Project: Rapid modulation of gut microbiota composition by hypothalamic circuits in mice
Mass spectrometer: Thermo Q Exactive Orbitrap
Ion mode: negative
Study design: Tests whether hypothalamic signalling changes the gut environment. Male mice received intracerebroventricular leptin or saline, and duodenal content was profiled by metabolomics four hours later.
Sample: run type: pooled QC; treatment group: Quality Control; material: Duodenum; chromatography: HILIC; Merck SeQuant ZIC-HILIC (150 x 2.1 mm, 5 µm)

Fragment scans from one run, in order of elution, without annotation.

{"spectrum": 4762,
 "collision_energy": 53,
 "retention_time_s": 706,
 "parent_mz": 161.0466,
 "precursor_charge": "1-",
 "mz": [73.0300,91.9929,118.8969,136.1753],
 "intensity": [100,92,81,100]}

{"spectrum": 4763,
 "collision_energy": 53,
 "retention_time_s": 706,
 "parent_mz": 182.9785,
 "mz": [68.9958,112.9869],
 "intensity": [100,25]}

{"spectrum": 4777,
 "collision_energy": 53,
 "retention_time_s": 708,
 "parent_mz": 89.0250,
 "mz": [54.1257,54.1326,56.5377,81.7557,83.5834,89.0252],
 "intensity": [3,3,3,4,4,100]}

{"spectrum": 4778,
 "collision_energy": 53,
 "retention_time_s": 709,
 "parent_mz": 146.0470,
 "mz": [54.9521,102.0572,129.1396,146.0471],
 "intensity": [25,100,31,40]}

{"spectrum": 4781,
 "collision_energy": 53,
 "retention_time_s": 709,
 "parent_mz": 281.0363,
 "mz": [58.0297,91.9915,127.0528,145.0633,213.0503],
 "intensity": [14,31,41,100,38]}

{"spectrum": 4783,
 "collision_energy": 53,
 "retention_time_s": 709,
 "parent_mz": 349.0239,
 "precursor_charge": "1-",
 "mz": [91.9898,127.0534,136.1398,145.0636,302.8529],
 "intensity": [60,41,24,100,24]}

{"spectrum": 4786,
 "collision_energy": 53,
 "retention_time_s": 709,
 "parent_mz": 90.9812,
 "mz": [55.8222,67.6947],
 "intensity": [72,100]}

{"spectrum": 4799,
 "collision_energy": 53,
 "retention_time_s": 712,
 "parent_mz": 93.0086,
 "mz": [58.2530,63.6540,65.0150,83.0165,87.3581,90.2028,93.0103],
 "intensity": [62,62,85,62,77,69,100]}

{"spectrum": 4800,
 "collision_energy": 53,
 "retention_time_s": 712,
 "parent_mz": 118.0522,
 "mz": [72.0090,74.0249,91.9911,101.9328,118.0525],
 "intensity": [56,100,19,9,44]}

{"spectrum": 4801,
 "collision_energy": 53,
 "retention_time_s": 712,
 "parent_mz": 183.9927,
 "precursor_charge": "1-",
 "mz": [68.9958,69.9993,91.9891,113.9903],
 "intensity": [100,36,7,15]}

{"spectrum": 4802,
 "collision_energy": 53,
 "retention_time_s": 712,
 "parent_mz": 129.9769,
 "mz": [61.9884,88.0411],
 "intensity": [100,16]}

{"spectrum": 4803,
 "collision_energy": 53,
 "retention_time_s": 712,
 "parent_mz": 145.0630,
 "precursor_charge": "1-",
 "mz": [55.4628,75.3351,83.5255,91.9909,102.0578,128.0561],
 "intensity": [28,32,34,47,100,50]}

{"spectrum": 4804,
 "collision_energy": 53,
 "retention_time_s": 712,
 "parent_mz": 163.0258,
 "mz": [53.7704,77.8664,86.5281,126.1056],
 "intensity": [94,92,100,90]}

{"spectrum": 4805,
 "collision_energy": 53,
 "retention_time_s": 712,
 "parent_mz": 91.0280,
 "mz": [51.9929,72.4071,81.3204],
 "intensity": [73,84,100]}

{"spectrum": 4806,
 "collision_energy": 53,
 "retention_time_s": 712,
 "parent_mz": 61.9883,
 "mz": [61.9883],
 "intensity": [100]}

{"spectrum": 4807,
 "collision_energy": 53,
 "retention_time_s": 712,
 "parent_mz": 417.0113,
 "mz": [54.9583,57.0134,144.0698,145.0633,294.8027],
 "intensity": [26,23,28,100,26]}

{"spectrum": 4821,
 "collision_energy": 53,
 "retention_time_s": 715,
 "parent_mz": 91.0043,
 "mz": [52.4049,56.0827,58.1741,66.3650,70.1299],
 "intensity": [92,83,88,100,93]}

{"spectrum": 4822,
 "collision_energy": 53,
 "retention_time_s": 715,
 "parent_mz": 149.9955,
 "mz": [57.1685,61.3170,63.7617,69.3439,91.9903,95.7844,98.1492,98.3053,103.1911,120.7947,149.9970],
 "intensity": [47,41,48,50,67,49,49,55,45,51,100]}

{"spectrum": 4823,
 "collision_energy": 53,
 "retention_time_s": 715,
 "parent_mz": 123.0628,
 "mz": [75.0134,77.0287,91.9930,123.0626],
 "intensity": [78,100,51,83]}

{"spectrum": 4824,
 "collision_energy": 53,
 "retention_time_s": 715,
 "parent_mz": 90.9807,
 "mz": [51.9298,53.9424,65.4855,87.6394],
 "intensity": [94,94,93,100]}

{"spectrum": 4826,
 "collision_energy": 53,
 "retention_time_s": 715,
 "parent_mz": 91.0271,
 "mz": [54.3148,57.8098,63.8732,81.3237],
 "intensity": [87,88,100,100]}

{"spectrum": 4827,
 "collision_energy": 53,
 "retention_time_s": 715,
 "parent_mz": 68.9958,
 "mz": [61.4708],
 "intensity": [100]}

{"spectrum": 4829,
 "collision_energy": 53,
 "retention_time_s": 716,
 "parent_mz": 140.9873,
 "mz": [87.2190,106.5506],
 "intensity": [86,100]}

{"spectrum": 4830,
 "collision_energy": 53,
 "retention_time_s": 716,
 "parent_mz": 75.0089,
 "mz": [58.7771,62.7380,63.5143,64.7820,66.1591,75.0090],
 "intensity": [17,14,16,16,17,100]}

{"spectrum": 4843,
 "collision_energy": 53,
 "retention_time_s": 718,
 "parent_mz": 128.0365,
 "mz": [61.9218,71.2765,75.2084,104.5446,117.4657,121.7117,128.0368],
 "intensity": [25,28,23,30,37,27,100]}

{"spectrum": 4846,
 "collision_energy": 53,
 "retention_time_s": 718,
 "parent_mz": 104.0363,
 "mz": [72.0093,74.0249,91.9908,104.0367],
 "intensity": [52,100,8,49]}

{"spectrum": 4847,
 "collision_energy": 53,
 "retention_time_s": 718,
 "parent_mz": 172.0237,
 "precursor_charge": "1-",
 "mz": [72.0094,74.0250,74.9283,104.0365],
 "intensity": [39,68,7,100]}

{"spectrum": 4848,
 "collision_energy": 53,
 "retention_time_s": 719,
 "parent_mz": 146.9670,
 "mz": [61.9883,91.9913,121.0789],
 "intensity": [100,5,3]}

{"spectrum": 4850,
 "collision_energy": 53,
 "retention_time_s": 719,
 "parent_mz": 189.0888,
 "mz": [61.9883,74.0246,85.8961,91.9902,101.0730,145.0640],
 "intensity": [100,4,4,5,6,7]}

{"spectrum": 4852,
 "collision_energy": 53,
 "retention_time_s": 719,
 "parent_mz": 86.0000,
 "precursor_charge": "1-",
 "mz": [55.6387,60.0951,86.0002],
 "intensity": [13,13,100]}

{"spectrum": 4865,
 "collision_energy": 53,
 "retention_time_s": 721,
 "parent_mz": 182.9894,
 "mz": [68.9958,112.9869],
 "intensity": [100,27]}

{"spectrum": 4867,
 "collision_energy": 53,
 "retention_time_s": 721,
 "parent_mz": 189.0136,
 "mz": [61.9883,74.0251,101.0731,104.0367,145.0631],
 "intensity": [100,5,3,3,5]}

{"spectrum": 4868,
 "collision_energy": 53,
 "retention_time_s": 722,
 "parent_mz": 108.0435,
 "mz": [61.9885,63.9625,64.0604,75.0132,77.0288,91.9918,108.0437],
 "intensity": [7,39,5,38,100,12,50]}

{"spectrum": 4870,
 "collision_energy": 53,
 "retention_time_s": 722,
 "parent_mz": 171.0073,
 "mz": [78.9594,91.9910,171.0074],
 "intensity": [100,3,4]}

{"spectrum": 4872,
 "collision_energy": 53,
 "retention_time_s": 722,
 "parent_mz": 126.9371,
 "mz": [82.9465,91.9929,96.9685],
 "intensity": [100,49,22]}

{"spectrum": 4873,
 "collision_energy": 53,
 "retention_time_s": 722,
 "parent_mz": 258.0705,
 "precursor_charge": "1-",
 "mz": [56.0182,70.0300,72.0093,91.9894,114.0210,136.1469,153.0577,197.9140],
 "intensity": [49,66,64,79,100,60,48,52]}

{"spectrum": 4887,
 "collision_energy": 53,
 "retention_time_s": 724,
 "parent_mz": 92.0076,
 "mz": [51.1917,55.6009,63.7880,65.2502,65.3624,74.7828],
 "intensity": [78,78,95,89,93,100]}

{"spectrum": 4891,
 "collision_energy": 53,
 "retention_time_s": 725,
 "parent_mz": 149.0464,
 "mz": [59.0138,62.9883,71.0140,134.9854],
 "intensity": [100,12,16,14]}

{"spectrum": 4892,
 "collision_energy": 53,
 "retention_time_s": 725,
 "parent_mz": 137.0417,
 "mz": [69.9427,91.9884,91.9932,92.0482,93.0357,105.8738,119.0188,137.0420],
 "intensity": [12,19,22,100,35,18,17,35]}

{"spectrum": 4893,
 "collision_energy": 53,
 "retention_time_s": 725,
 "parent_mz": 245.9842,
 "mz": [61.9883,91.9901,196.0695],
 "intensity": [100,4,3]}

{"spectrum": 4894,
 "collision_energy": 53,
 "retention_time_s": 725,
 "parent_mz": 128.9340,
 "mz": [60.7422,71.9105,84.9437,85.4682,91.9920],
 "intensity": [22,29,100,26,44]}

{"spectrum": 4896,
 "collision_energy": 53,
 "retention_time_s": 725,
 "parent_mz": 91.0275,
 "mz": [58.0741,58.7894,60.4602,71.2429],
 "intensity": [71,73,72,100]}

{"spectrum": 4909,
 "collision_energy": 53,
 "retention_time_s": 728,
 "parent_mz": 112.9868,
 "mz": [68.9958,112.9870],
 "intensity": [100,5]}

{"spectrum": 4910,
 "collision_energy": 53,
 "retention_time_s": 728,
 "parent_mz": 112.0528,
 "mz": [73.9505,89.4371,91.9912,106.7316,112.0531],
 "intensity": [2,2,3,3,100]}

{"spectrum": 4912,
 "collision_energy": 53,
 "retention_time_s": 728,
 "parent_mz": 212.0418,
 "mz": [61.9883,91.9905,157.9754],
 "intensity": [100,7,3]}

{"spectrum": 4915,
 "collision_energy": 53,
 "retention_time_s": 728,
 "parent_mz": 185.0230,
 "mz": [56.0490,68.9959,87.0177,91.9900,97.0731,99.0381,161.0649,163.1803],
 "intensity": [48,100,46,62,46,51,58,51]}

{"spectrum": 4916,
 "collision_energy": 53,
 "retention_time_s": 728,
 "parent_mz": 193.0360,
 "mz": [60.0309,61.9884,91.9911,115.9139],
 "intensity": [38,90,100,44]}

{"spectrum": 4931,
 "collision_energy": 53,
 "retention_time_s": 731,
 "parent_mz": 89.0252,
 "mz": [59.1745,65.5655,87.0096,89.0251],
 "intensity": [2,2,3,100]}

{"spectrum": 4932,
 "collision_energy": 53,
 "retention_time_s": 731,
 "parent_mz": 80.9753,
 "mz": [50.3685,51.4102,56.6929,77.4663],
 "intensity": [97,89,87,100]}

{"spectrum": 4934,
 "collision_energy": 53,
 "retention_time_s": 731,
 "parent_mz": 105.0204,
 "mz": [59.0137,75.0089,91.9885,91.9937,105.0205],
 "intensity": [100,12,15,12,20]}

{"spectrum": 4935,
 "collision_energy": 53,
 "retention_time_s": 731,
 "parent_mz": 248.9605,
 "mz": [51.2300,92.3389,177.3217,189.1187,189.2282,210.6085],
 "intensity": [70,68,79,100,81,81]}
